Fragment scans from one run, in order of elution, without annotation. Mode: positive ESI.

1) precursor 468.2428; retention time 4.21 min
>20%: 285.1583,344.1693
5-20%: 110.0692,156.0745,177.1033,205.0942,343.1635,345.1744,432.1116,450.1241,468.2390
<5%: 121.0879,127.0311,211.1154

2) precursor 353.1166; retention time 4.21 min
>20%: 124.0770,138.0904,145.1032,150.0490,154.0918,158.0848,166.0914,181.1233,185.0754,194.0803,222.0815,229.0297,272.0634,273.0851

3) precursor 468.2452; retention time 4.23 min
>20%: 285.1544,344.1718
5-20%: 156.0760,225.1400,271.1425,343.1635,345.1747,346.1698,414.1156,432.1158,450.1240
<5%: 120.0793,177.1010,468.2411

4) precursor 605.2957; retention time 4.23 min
>20%: 358.1510,359.1552,360.1624,480.2089
5-20%: 115.0804,146.1002,180.1000,319.1966,331.1574,392.1940,463.2120,465.2153,481.2181,482.2137

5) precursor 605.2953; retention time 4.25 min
>20%: 358.1487,359.1578,360.1562
5-20%: 93.0710,111.0498,116.0719,133.0833,299.1254,330.1587,343.1679,464.2103,466.2334,481.2145,517.1226

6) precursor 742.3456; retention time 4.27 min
>20%: 180.1002,301.1536,303.1681,317.1139
5-20%: 181.1035,302.1558,304.1583,318.1152,440.1772,442.2000
<5%: 319.1278,343.1577

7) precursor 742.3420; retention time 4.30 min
>20%: 180.1012,301.1551,303.1687
5-20%: 181.1030,302.1601,304.1712,317.1104
<5%: 299.1323,440.1807,442.2015

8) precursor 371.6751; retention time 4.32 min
>20%: 178.0323,180.1006,299.1020,317.1117
5-20%: 124.0717,138.0903,179.0958,181.1084,243.1020,281.0892,297.1188,300.1011,318.1098,353.0617

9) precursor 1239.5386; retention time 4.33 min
>20%: 317.0568,335.0769,479.1207,497.1312
5-20%: 173.0201,281.0323,283.0458,299.0423,461.0886,480.1239,481.1184,625.1829,643.1691,1189.7612

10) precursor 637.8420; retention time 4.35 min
>20%: 229.1523,355.1631,583.3065
5-20%: 226.1164,230.1533,333.1605,345.1365,359.1593,463.1979,480.2111,497.2103,502.2264,515.2252,516.2366

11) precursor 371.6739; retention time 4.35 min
>20%: 124.0753,178.0324,180.1026,297.1180,299.1028,317.1112,353.0589,354.0670
5-20%: 122.0596,153.0407,289.0924,299.1431,301.1541,318.1177

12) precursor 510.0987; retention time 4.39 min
>20%: 94.0522,184.0859,234.0448,249.0567,260.1153,266.0336
5-20%: 95.0586,167.0724,168.0785,185.0922,235.0457,250.0572,251.0573,261.1232

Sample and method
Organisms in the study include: Homo sapiens, Bacteria
Acquired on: Orbitrap Fusion
Preparation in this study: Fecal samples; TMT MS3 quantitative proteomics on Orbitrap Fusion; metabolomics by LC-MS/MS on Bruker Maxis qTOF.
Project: UC Severity Multiomics MSV000082094
Keywords: Ulcerative Colitis, Metaproteomics, Quantitative Proteomics
